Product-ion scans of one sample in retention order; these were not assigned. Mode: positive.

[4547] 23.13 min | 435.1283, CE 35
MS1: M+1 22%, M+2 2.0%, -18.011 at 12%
- 417.082 : 100
- 399.012 : 47
- 416.461 : 18
- 381.007 : 17
- 315.030 : 14
- 297.132 : 11
- 418.174 : 5
- 279.178 : 4
- 321.117 : 4
- 339.167 : 3

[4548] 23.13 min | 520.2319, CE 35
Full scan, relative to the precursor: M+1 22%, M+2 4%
- 373.200 : 100
- 391.106 : 17
- 374.166 : 15
- 502.262 : 6
- 288.162 : 4
- 270.162 : 2

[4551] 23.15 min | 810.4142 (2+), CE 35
- 736.371 : 100
- 680.032 : 88
- 737.012 : 79
- 801.801 : 54
- 1164.487 : 36
- 788.093 : 29
- 666.140 : 26
- 722.652 : 25
- 1165.516 : 19
- 802.543 : 16

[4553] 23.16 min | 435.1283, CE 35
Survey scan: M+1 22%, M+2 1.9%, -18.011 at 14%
- 417.022 : 100
- 399.083 : 41
- 381.016 : 14
- 315.101 : 13
- 297.091 : 11
- 321.093 : 3
- 279.185 : 3
- 339.171 : 3
- 351.045 : 3
- 267.129 : 2

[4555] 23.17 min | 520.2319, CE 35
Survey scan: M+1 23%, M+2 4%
- 373.207 : 100
- 391.096 : 18
- 374.185 : 16
- 502.150 : 9
- 288.153 : 4
- 270.298 : 2

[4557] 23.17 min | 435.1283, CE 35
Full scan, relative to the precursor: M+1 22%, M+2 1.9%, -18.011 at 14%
- 418.038 : 100
- 400.081 : 40
- 382.130 : 17
- 316.157 : 10
- 298.092 : 9
- 322.171 : 4
- 315.160 : 4
- 280.172 : 4
- 399.449 : 3
- 297.082 : 3

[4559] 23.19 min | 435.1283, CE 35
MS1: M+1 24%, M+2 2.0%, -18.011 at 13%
- 417.019 : 100
- 399.042 : 39
- 381.066 : 15
- 314.998 : 12
- 297.067 : 10
- 321.192 : 3
- 279.117 : 3
- 339.099 : 3
- 369.038 : 3
- 351.080 : 2

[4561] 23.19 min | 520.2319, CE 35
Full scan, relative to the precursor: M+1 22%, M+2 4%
- 373.135 : 100
- 391.119 : 19
- 374.179 : 17
- 502.227 : 10
- 288.164 : 5
- 392.168 : 2
- 270.176 : 2

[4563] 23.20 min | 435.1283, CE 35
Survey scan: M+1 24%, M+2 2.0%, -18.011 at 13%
- 418.100 : 100
- 400.039 : 40
- 382.030 : 16
- 298.198 : 11
- 417.492 : 10
- 316.194 : 8
- 280.160 : 4
- 315.286 : 4
- 297.052 : 4
- 352.009 : 3

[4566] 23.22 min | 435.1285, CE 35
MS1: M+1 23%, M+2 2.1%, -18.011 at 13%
- 417.021 : 100
- 399.055 : 38
- 381.080 : 17
- 315.007 : 12
- 297.165 : 10
- 418.090 : 4
- 321.152 : 4
- 368.975 : 3
- 339.020 : 3
- 279.212 : 3

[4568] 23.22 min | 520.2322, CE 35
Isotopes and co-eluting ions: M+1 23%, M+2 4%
- 373.228 : 100
- 391.085 : 20
- 374.219 : 15
- 502.243 : 10
- 288.186 : 5
- 270.218 : 2
- 392.209 : 2

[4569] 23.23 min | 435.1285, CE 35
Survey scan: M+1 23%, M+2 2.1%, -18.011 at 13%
- 418.022 : 100
- 400.039 : 42
- 382.201 : 11
- 298.129 : 10
- 316.088 : 7
- 322.129 : 4
- 280.205 : 3
- 297.084 : 3
- 315.124 : 3
- 339.931 : 2

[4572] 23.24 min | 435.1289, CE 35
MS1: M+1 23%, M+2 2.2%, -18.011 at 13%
- 417.040 : 100
- 399.038 : 41
- 381.006 : 14
- 315.070 : 12
- 297.087 : 10
- 321.108 : 3
- 339.160 : 3
- 279.185 : 3
- 351.144 : 3
- 369.152 : 3

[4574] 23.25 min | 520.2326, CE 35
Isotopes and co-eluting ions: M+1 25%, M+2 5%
- 373.198 : 100
- 391.149 : 23
- 374.181 : 18
- 502.208 : 12
- 288.190 : 5
- 270.206 : 3
- 503.284 : 2
- 392.136 : 2

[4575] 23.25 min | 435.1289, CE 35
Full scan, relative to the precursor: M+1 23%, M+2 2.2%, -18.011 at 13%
- 418.148 : 100
- 400.090 : 44
- 382.015 : 20
- 298.170 : 11
- 417.493 : 11
- 316.061 : 8
- 322.155 : 5
- 315.253 : 5
- 297.095 : 4
- 340.057 : 3

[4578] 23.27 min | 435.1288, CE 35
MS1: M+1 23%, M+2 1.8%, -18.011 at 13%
- 417.051 : 100
- 399.070 : 39
- 381.026 : 14
- 315.046 : 13
- 297.108 : 10
- 321.139 : 3
- 339.003 : 3
- 351.161 : 2
- 279.146 : 2
- 369.141 : 2

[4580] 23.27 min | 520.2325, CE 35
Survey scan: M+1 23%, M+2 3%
- 373.190 : 100
- 391.104 : 23
- 374.231 : 16
- 502.164 : 12
- 288.192 : 5
- 503.252 : 2
- 392.226 : 2
- 179.093 : 2

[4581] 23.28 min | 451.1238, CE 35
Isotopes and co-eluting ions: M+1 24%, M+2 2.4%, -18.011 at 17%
- 432.953 : 100
- 305.050 : 69
- 414.984 : 53
- 347.033 : 18
- 281.138 : 12
- 263.129 : 9
- 299.211 : 8
- 371.123 : 7
- 397.079 : 5
- 289.190 : 3

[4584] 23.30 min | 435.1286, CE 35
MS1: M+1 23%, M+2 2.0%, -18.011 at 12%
- 417.046 : 100
- 399.139 : 35
- 381.095 : 13
- 315.020 : 12
- 297.113 : 10
- 398.458 : 4
- 321.183 : 4
- 279.112 : 4
- 351.146 : 3
- 339.127 : 3

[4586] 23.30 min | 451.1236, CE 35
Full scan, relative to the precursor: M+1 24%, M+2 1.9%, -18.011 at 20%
- 305.079 : 100
- 433.053 : 27
- 414.952 : 21
- 432.440 : 12
- 347.071 : 10
- 431.110 : 10
- 281.077 : 6
- 299.143 : 6
- 287.159 : 4
- 329.144 : 3

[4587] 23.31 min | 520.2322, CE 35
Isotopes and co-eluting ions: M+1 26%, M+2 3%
- 373.193 : 100
- 391.118 : 16
- 502.154 : 12
- 288.233 : 5
- 270.278 : 2

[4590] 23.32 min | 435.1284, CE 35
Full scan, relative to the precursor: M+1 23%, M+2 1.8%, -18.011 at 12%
- 417.009 : 100
- 399.064 : 39
- 381.118 : 13
- 314.998 : 12
- 297.169 : 10
- 321.134 : 4
- 418.125 : 3
- 339.031 : 3
- 368.994 : 3
- 279.153 : 3

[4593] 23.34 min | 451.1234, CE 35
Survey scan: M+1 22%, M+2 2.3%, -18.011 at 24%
- 432.993 : 100
- 305.159 : 69
- 415.113 : 50
- 347.119 : 17
- 281.105 : 10
- 289.174 : 9
- 371.024 : 8
- 299.169 : 8
- 263.118 : 7
- 414.465 : 7

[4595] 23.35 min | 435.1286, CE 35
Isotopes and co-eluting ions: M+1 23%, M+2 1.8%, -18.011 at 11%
- 416.995 : 100
- 399.065 : 40
- 381.041 : 15
- 314.946 : 13
- 297.198 : 11
- 279.098 : 4
- 321.089 : 3
- 369.148 : 3
- 339.133 : 2
- 351.157 : 2

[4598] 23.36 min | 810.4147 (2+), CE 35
- 736.584 : 100
- 679.892 : 31
- 680.555 : 24
- 1164.445 : 19
- 737.583 : 16
- 787.910 : 13
- 801.823 : 12
- 1165.536 : 11
- 788.677 : 8
- 722.451 : 8

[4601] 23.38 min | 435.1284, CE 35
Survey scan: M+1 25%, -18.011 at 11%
- 417.033 : 100
- 399.083 : 41
- 380.983 : 16
- 314.993 : 12
- 297.119 : 12
- 279.113 : 4
- 338.947 : 3
- 321.117 : 3
- 351.067 : 3
- 369.038 : 2

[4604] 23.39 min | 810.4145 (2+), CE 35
- 736.616 : 100
- 680.067 : 48
- 1164.432 : 18
- 788.044 : 16
- 737.554 : 16
- 722.653 : 14
- 666.072 : 13
- 1165.422 : 13
- 802.005 : 13
- 681.061 : 12

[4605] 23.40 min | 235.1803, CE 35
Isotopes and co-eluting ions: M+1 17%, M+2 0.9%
- 86.068 : 100
- 166.083 : 82
- 87.046 : 52
- 151.032 : 10
- 221.119 : 3
- 227.193 : 3

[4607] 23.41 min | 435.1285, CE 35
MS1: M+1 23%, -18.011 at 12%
- 417.043 : 100
- 398.976 : 40
- 381.015 : 15
- 297.148 : 10
- 315.128 : 8
- 321.137 : 3
- 279.080 : 3
- 339.042 : 3
- 368.325 : 2
- 369.035 : 2

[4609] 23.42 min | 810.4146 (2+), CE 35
- 736.609 : 100
- 680.081 : 49
- 1164.443 : 18
- 737.573 : 18
- 801.878 : 16
- 788.105 : 15
- 666.122 : 14
- 722.657 : 12
- 681.032 : 11
- 1165.477 : 10

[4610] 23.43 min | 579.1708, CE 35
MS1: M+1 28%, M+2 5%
- 271.050 : 100
- 432.954 : 9
- 272.022 : 8

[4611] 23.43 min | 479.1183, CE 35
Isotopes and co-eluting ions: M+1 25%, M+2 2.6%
- 317.119 : 100

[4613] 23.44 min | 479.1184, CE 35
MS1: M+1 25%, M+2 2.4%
- 317.156 : 100

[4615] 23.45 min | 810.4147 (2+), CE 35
- 736.600 : 100
- 680.055 : 50
- 1164.447 : 18
- 737.602 : 17
- 787.999 : 14
- 801.845 : 14
- 1165.453 : 13
- 681.019 : 11
- 666.113 : 11
- 1065.448 : 10

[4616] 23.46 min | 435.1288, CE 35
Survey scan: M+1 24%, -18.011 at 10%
- 417.077 : 100
- 399.088 : 37
- 416.361 : 19
- 314.953 : 16
- 381.080 : 14
- 297.124 : 11
- 398.364 : 7
- 321.110 : 5
- 279.144 : 4
- 273.210 : 4

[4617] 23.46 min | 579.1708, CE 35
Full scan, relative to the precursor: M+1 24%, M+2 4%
- 271.099 : 100
- 432.950 : 9

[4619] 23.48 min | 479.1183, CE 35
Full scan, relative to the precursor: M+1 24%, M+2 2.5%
- 317.106 : 100

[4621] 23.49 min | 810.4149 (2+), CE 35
- 736.609 : 100
- 679.801 : 31
- 680.554 : 26
- 1164.458 : 18
- 737.596 : 15
- 666.084 : 14
- 787.860 : 11
- 1165.518 : 11
- 802.023 : 10
- 788.689 : 8

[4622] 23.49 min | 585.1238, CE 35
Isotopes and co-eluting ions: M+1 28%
- 313.150 : 100
- 415.107 : 73
- 567.113 : 67
- 568.044 : 18
- 416.198 : 16
- 314.190 : 15
- 433.124 : 12
- 337.097 : 11
- 295.093 : 10
- 549.076 : 9

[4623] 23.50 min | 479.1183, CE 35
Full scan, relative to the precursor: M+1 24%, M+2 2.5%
- 318.070 : 100
- 317.108 : 45
- 462.263 : 3

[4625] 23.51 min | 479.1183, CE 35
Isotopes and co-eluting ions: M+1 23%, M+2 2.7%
- 317.152 : 100

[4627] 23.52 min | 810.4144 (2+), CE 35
- 736.334 : 100
- 736.953 : 64
- 680.591 : 47
- 679.772 : 42
- 737.580 : 30
- 1164.401 : 29
- 801.890 : 23
- 788.098 : 22
- 1165.532 : 19
- 723.048 : 14

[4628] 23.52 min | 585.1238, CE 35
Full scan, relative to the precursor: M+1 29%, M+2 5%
- 313.116 : 100
- 415.133 : 77
- 567.050 : 67
- 416.168 : 18
- 568.195 : 17
- 314.175 : 15
- 337.111 : 13
- 295.155 : 12
- 433.041 : 10
- 549.109 : 8

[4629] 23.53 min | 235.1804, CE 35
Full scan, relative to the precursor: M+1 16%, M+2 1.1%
- 86.038 : 100
- 166.052 : 73
- 87.069 : 51
- 151.008 : 10
- 220.982 : 3

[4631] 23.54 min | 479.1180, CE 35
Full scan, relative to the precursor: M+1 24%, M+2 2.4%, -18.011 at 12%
- 317.057 : 100

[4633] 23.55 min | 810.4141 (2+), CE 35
- 737.016 : 100
- 736.317 : 86
- 680.020 : 76
- 1164.478 : 27
- 788.056 : 24
- 801.807 : 22
- 666.076 : 20
- 722.653 : 20
- 1165.471 : 20
- 680.999 : 16

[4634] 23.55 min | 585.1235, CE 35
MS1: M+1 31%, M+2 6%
- 313.110 : 100
- 415.157 : 70
- 567.050 : 69
- 568.099 : 15
- 416.144 : 15
- 314.231 : 13
- 433.090 : 11
- 295.103 : 11
- 337.120 : 10
- 549.055 : 10

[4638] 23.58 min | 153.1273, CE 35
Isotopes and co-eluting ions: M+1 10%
- 135.063 : 100
- 93.051 : 22
- 107.080 : 13
- 70.977 : 12
- 95.084 : 7
- 81.055 : 5
- 109.081 : 4
- 136.122 : 3

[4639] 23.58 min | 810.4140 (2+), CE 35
- 736.389 : 100
- 737.030 : 82
- 680.517 : 51
- 679.819 : 41
- 1164.505 : 33
- 801.761 : 24
- 666.052 : 24
- 1165.469 : 18
- 788.575 : 15
- 723.175 : 14

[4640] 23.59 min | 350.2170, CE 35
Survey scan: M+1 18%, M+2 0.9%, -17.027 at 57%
- 170.961 : 100
- 331.297 : 84
- 153.103 : 55
- 330.167 : 13
- 315.097 : 12
- 137.147 : 9
- 136.064 : 8
- 303.121 : 7
- 313.118 : 7
- 305.081 : 6

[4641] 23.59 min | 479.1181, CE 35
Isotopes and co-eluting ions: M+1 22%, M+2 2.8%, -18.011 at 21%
- 317.137 : 100
- 461.304 : 3

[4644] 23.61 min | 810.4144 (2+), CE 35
- 736.384 : 100
- 737.037 : 87
- 680.031 : 81
- 1164.437 : 29
- 788.030 : 27
- 722.658 : 20
- 1165.449 : 18
- 801.753 : 18
- 681.023 : 17
- 665.850 : 14

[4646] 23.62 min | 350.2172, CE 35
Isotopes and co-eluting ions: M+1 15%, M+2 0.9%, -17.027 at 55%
- 331.390 : 100
- 170.789 : 89
- 153.150 : 44
- 313.048 : 10
- 307.164 : 9
- 315.250 : 9
- 314.269 : 8
- 305.169 : 8
- 136.169 : 8
- 303.032 : 7

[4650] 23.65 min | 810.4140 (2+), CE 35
- 736.564 : 100
- 680.519 : 28
- 679.782 : 28
- 737.528 : 20
- 1164.487 : 17
- 1165.509 : 14
- 801.965 : 13
- 788.499 : 11
- 665.811 : 9
- 666.599 : 8

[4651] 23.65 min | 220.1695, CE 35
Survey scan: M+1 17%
- 176.144 : 100
- 177.148 : 17
- 162.199 : 6
- 202.153 : 5
- 190.165 : 3
- 118.056 : 3
- 201.048 : 3
- 191.063 : 2
- 178.115 : 2
- 163.059 : 2

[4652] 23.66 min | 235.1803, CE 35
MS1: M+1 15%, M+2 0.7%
- 86.040 : 100
- 166.104 : 8
- 87.067 : 6

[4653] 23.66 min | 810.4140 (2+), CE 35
- 736.861 : 100
- 680.207 : 49
- 802.448 : 24
- 801.832 : 23
- 1165.502 : 15
- 1164.525 : 15
- 788.335 : 13
- 666.536 : 11
- 723.114 : 10
- 1222.460 : 7

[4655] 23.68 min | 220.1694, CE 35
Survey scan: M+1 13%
- 176.164 : 100
- 177.145 : 20
- 162.166 : 8
- 202.188 : 4
- 118.042 : 4
- 190.141 : 3
- 191.176 : 3
- 163.200 : 2

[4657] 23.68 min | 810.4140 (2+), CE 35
- 736.595 : 100
- 680.575 : 34
- 679.795 : 29
- 1164.463 : 21
- 737.588 : 19
- 722.639 : 15
- 801.774 : 13
- 1165.540 : 12
- 788.570 : 10
- 1221.566 : 9

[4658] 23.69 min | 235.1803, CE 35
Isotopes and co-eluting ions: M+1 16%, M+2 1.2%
- 86.066 : 100
- 166.044 : 9

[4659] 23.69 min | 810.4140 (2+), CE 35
- 737.020 : 100
- 802.093 : 60
- 680.503 : 53
- 736.321 : 38
- 679.791 : 22
- 1165.461 : 21
- 1164.406 : 19
- 666.183 : 18
- 722.706 : 17
- 788.247 : 16

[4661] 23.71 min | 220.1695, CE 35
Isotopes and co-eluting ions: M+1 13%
- 176.145 : 100
- 177.192 : 16
- 162.146 : 6
- 202.147 : 4
- 118.060 : 3
- 191.239 : 2

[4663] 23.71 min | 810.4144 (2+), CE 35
- 736.567 : 100
- 680.110 : 51
- 1164.454 : 20
- 788.150 : 18
- 737.573 : 17
- 801.767 : 16
- 1165.519 : 13
- 1065.433 : 9
- 723.001 : 9
- 681.124 : 8

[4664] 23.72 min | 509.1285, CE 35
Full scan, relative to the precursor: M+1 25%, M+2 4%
- 347.194 : 100

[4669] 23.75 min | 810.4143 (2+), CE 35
- 736.591 : 100
- 680.526 : 30
- 679.794 : 27
- 1164.423 : 20
- 737.586 : 17
- 801.787 : 13
- 666.062 : 13
- 722.606 : 13
- 1165.465 : 12
- 787.874 : 9

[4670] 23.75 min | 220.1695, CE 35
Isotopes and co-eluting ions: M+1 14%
- 176.141 : 100
- 177.113 : 20
- 162.120 : 7
- 202.178 : 6
- 201.070 : 4
- 191.169 : 4
- 190.233 : 4
- 203.147 : 3
- 163.164 : 3
- 178.051 : 2

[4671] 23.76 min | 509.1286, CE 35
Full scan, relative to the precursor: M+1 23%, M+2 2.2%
- 347.071 : 100
- 354.258 : 5

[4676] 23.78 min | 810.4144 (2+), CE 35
- 736.571 : 100
- 680.654 : 30
- 679.855 : 30
- 737.566 : 19
- 788.204 : 18
- 1164.494 : 18
- 801.779 : 14
- 666.050 : 13
- 1165.474 : 11
- 722.562 : 11

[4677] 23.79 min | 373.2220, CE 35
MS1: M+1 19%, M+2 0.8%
- 211.181 : 100
- 193.118 : 27
- 135.086 : 12
- 175.104 : 12
- 329.105 : 11
- 119.120 : 9
- 355.106 : 6
- 221.206 : 4
- 303.145 : 3

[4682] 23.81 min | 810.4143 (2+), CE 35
- 736.590 : 100
- 679.893 : 31
- 680.554 : 25
- 1164.469 : 19
- 737.585 : 17
- 788.102 : 16
- 801.752 : 15
- 1165.502 : 11
- 666.500 : 9
- 1065.447 : 8

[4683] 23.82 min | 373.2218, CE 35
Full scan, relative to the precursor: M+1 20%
- 211.127 : 100
- 193.093 : 20
- 175.103 : 12
- 135.126 : 10
- 355.048 : 9
- 329.036 : 8
- 119.108 : 7
- 352.417 : 3
- 303.212 : 2
- 221.167 : 2

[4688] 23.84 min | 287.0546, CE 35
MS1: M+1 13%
- 241.083 : 100
- 165.024 : 96
- 213.037 : 85
- 153.048 : 55
- 258.110 : 53
- 269.124 : 35
- 259.131 : 29
- 121.007 : 26
- 231.122 : 26
- 133.142 : 20

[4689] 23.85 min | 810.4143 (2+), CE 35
- 736.443 : 100
- 680.081 : 84
- 737.068 : 56
- 801.878 : 55
- 1164.537 : 30
- 788.093 : 25
- 1165.548 : 16
- 665.952 : 16
- 1065.449 : 14
- 1221.515 : 14

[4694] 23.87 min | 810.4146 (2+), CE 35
- 737.029 : 100
- 680.075 : 81
- 736.298 : 81
- 1164.478 : 30
- 801.863 : 25
- 681.018 : 21
- 787.893 : 19
- 1165.416 : 19
- 665.913 : 15
- 788.655 : 14

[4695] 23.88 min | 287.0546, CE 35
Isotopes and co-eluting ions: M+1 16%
- 241.035 : 100
- 164.967 : 96
- 213.071 : 77
- 153.018 : 47
- 231.117 : 45
- 258.100 : 45
- 269.166 : 42
- 121.009 : 28
- 259.125 : 26
- 133.040 : 20

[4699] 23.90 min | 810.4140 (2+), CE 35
- 736.572 : 100
- 680.103 : 52
- 737.493 : 21
- 1164.453 : 20
- 722.636 : 15
- 788.041 : 13
- 801.720 : 13
- 1165.461 : 12
- 666.601 : 10
- 1065.458 : 9

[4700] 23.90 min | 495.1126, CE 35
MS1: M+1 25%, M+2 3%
- 476.934 : 100
- 181.035 : 78
- 237.055 : 42
- 153.017 : 14
- 324.999 : 13
- 279.106 : 9
- 261.150 : 7
- 478.162 : 6
- 333.124 : 6
- 297.014 : 5

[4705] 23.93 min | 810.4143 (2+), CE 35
- 736.579 : 100
- 680.574 : 31
- 679.801 : 24
- 1164.456 : 18
- 737.605 : 16
- 788.076 : 15
- 722.683 : 14
- 666.044 : 14
- 1165.489 : 11
- 801.943 : 11

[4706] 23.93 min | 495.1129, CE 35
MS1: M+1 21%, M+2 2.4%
- 477.002 : 100
- 181.056 : 73
- 237.094 : 40
- 333.076 : 16
- 325.022 : 13
- 153.101 : 13
- 279.047 : 8
- 261.034 : 7
- 297.107 : 7
- 191.142 : 4

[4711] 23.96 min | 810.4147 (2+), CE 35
- 736.622 : 100
- 680.073 : 51
- 1164.464 : 18
- 737.583 : 16
- 788.133 : 15
- 801.895 : 14
- 1165.555 : 11
- 665.909 : 11
- 723.030 : 10
- 681.104 : 9

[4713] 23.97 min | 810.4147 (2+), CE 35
- 736.791 : 100
- 680.326 : 59
- 802.518 : 43
- 801.780 : 24
- 737.535 : 24
- 1165.452 : 20
- 722.845 : 16
- 1164.456 : 14
- 788.280 : 12
- 666.524 : 12

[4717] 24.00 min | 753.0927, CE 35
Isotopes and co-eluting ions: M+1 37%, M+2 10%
- 337.005 : 100
- 445.027 : 98
- 383.074 : 93
- 735.024 : 69
- 261.070 : 48
- 427.014 : 42
- 299.268 : 34
- 329.006 : 28
- 247.180 : 27
- 413.036 : 26

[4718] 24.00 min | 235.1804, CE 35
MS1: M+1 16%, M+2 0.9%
- 86.050 : 100
- 166.063 : 85
- 87.068 : 55
- 151.107 : 10
- 218.165 : 4
- 221.147 : 2

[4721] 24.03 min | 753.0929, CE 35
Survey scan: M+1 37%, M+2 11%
- 337.034 : 100
- 445.001 : 97
- 383.078 : 58
- 261.054 : 45
- 734.924 : 44
- 247.156 : 30
- 582.929 : 29
- 426.967 : 27
- 319.164 : 25
- 299.047 : 25

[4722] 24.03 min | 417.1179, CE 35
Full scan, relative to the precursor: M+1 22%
- 399.152 : 100
- 351.168 : 33
- 381.096 : 33
- 297.130 : 21
- 400.134 : 21
- 321.170 : 10
- 363.119 : 9
- 382.104 : 8
- 352.190 : 6
- 298.269 : 4

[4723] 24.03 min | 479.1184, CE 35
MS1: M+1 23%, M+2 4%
- 317.156 : 100

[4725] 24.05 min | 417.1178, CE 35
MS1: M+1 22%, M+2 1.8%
- 399.163 : 100
- 381.146 : 33
- 351.159 : 32
- 297.122 : 22
- 400.192 : 20
- 321.126 : 10
- 363.161 : 10
- 352.170 : 8
- 382.144 : 8
- 298.198 : 4

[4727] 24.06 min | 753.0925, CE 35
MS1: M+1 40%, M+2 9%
- 337.073 : 100
- 444.970 : 73
- 383.094 : 33
- 261.107 : 31
- 319.082 : 30
- 247.138 : 24
- 735.054 : 22
- 427.065 : 22
- 583.104 : 19
- 329.086 : 18

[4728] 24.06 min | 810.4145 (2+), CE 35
- 736.556 : 100
- 680.035 : 50
- 737.518 : 24
- 1164.413 : 20
- 788.067 : 16
- 801.745 : 14
- 722.576 : 13
- 666.150 : 12
- 681.077 : 12
- 1165.475 : 11

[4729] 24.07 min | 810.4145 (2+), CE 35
- 736.813 : 100
- 802.209 : 53
- 680.256 : 52
- 737.531 : 29
- 1165.505 : 20
- 681.011 : 18
- 666.244 : 15
- 1164.430 : 15
- 788.329 : 12
- 1222.571 : 11

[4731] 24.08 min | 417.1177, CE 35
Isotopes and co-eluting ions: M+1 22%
- 399.076 : 100
- 381.148 : 35
- 351.135 : 32
- 297.100 : 22
- 400.152 : 20
- 321.185 : 11
- 363.143 : 10
- 382.220 : 8
- 352.131 : 7
- 279.152 : 4

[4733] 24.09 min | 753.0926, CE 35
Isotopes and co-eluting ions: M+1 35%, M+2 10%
- 336.998 : 100
- 445.010 : 75
- 261.142 : 40
- 735.123 : 39
- 319.048 : 36
- 246.894 : 35
- 582.890 : 28
- 427.101 : 28
- 383.143 : 24
- 338.118 : 17

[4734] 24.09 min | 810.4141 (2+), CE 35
- 736.555 : 100
- 680.504 : 30
- 679.802 : 27
- 737.509 : 20
- 1164.400 : 18
- 788.087 : 17
- 801.794 : 15
- 722.635 : 15
- 666.040 : 12
- 1165.444 : 11

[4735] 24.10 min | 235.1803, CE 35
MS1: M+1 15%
- 86.041 : 100
- 166.058 : 85
- 87.118 : 56
- 151.033 : 10
- 218.060 : 4
- 221.251 : 3

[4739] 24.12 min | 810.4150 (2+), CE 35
- 736.624 : 100
- 680.043 : 45
- 1164.497 : 18
- 737.590 : 17
- 681.104 : 12
- 1165.523 : 10
- 802.100 : 10
- 723.030 : 10
- 787.835 : 9
- 788.588 : 9

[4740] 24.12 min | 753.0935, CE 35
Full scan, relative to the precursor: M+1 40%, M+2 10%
- 337.016 : 100
- 445.055 : 65
- 319.089 : 55
- 261.064 : 28
- 426.997 : 22
- 247.118 : 21
- 735.061 : 16
- 582.838 : 15
- 383.010 : 12
- 446.080 : 11

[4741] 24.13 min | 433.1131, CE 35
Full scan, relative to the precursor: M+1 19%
- 271.110 : 100
- 415.065 : 5

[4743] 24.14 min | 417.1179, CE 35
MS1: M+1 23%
- 399.189 : 100
- 381.127 : 34
- 351.162 : 33
- 400.127 : 21
- 297.135 : 19
- 321.117 : 11
- 363.117 : 10
- 382.137 : 8
- 352.151 : 7
- 298.128 : 5

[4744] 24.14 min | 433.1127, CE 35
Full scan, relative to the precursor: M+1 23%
- 271.067 : 100
- 272.054 : 12
- 415.060 : 4

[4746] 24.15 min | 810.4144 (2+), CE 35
- 736.589 : 100
- 680.054 : 49
- 737.573 : 19
- 1164.467 : 19
- 722.638 : 15
- 666.069 : 14
- 1165.494 : 12
- 681.087 : 12
- 802.026 : 12
- 787.824 : 10

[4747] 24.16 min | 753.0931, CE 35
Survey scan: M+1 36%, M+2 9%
- 337.045 : 100
- 444.975 : 59
- 319.129 : 52
- 427.071 : 18
- 246.930 : 17
- 261.039 : 17
- 734.960 : 15
- 583.068 : 14
- 383.194 : 13
- 273.078 : 8

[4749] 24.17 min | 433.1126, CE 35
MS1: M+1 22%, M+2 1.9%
- 271.079 : 100
- 272.116 : 10
- 415.114 : 3

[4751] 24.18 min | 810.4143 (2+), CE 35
- 737.028 : 100
- 736.295 : 84
- 680.471 : 53
- 679.815 : 46
- 1164.415 : 30
- 788.104 : 26
- 801.822 : 25
- 722.639 : 24
- 666.017 : 19
- 1165.588 : 19

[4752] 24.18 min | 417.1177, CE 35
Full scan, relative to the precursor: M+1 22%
- 399.146 : 100
- 381.124 : 33
- 351.136 : 32
- 400.191 : 21
- 297.131 : 19
- 321.107 : 10
- 363.080 : 9
- 382.131 : 7
- 352.127 : 7
- 279.154 : 4

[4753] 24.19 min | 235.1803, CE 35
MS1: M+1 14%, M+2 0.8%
- 86.027 : 100
- 166.085 : 64
- 87.064 : 47
- 151.077 : 8

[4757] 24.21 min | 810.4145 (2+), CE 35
- 736.573 : 100
- 680.070 : 49
- 737.566 : 20
- 1164.449 : 19
- 788.092 : 15
- 1165.541 : 13
- 801.859 : 12
- 666.122 : 12
- 681.040 : 11
- 1065.414 : 9

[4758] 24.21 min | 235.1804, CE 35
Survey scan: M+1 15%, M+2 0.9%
- 86.051 : 100
- 166.044 : 8
- 87.114 : 6

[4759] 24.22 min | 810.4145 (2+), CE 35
- 736.844 : 100
- 802.097 : 54
- 680.555 : 40
- 679.855 : 22
- 1165.488 : 17
- 788.403 : 17
- 1164.458 : 16
- 666.594 : 12
- 723.098 : 11
- 1065.389 : 7

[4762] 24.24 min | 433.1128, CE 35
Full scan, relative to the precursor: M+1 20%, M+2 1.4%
- 271.139 : 100
- 415.118 : 8
- 272.134 : 6
- 367.036 : 3
- 397.111 : 2

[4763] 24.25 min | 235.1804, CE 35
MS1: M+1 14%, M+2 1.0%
- 86.019 : 100
- 166.081 : 8
- 87.079 : 6

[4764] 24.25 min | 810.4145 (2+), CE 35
- 737.054 : 100
- 680.133 : 69
- 736.379 : 43
- 802.541 : 40
- 801.833 : 39
- 1164.457 : 23
- 1165.514 : 21
- 680.964 : 17
- 788.284 : 16
- 723.029 : 15

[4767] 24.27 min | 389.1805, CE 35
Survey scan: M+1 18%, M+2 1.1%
- 269.132 : 100
- 288.952 : 68
- 126.989 : 63
- 287.022 : 37
- 270.939 : 30
- 371.061 : 29
- 186.973 : 9
- 209.145 : 7
- 144.990 : 6
- 370.142 : 5

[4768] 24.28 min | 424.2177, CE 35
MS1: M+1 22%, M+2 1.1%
- 388.951 : 100
- 307.044 : 13
- 406.734 : 5
- 289.105 : 4
- 371.172 : 3
- 269.181 : 3

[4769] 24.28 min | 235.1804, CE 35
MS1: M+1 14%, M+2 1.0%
- 86.051 : 100
- 166.136 : 75
- 87.075 : 51
- 151.088 : 11
- 221.101 : 2

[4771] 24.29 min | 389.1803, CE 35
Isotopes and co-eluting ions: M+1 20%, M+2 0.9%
- 269.126 : 100
- 127.031 : 60
- 289.107 : 55
- 286.974 : 35
- 370.980 : 29
- 271.005 : 26
- 187.017 : 8
- 209.179 : 7
- 144.913 : 5
- 253.049 : 5

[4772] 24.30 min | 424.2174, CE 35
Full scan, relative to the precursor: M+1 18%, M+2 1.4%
- 388.988 : 100
- 388.350 : 19
- 306.996 : 15
- 406.650 : 6
- 288.936 : 5
- 370.975 : 4
- 306.347 : 3
- 163.018 : 3
- 269.209 : 2

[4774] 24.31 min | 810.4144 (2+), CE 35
- 736.567 : 100
- 679.854 : 35
- 680.523 : 27
- 737.534 : 21
- 1164.461 : 21
- 788.119 : 15
- 801.763 : 14
- 1165.493 : 13
- 666.058 : 12
- 793.120 : 9

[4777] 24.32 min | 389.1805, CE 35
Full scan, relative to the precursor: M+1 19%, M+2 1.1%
- 269.073 : 100
- 288.833 : 77
- 127.011 : 65
- 287.047 : 38
- 371.040 : 27
- 271.137 : 25
- 186.966 : 9
- 209.056 : 6
- 253.098 : 6
- 144.986 : 5

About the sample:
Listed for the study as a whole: Jatropha curcas, blank sample
Mass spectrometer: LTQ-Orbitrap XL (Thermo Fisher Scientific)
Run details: dev stage: stage 1 (female flower-buds); tissue: fruit; isolate: KDRI2022_SE15_JC0001
Study: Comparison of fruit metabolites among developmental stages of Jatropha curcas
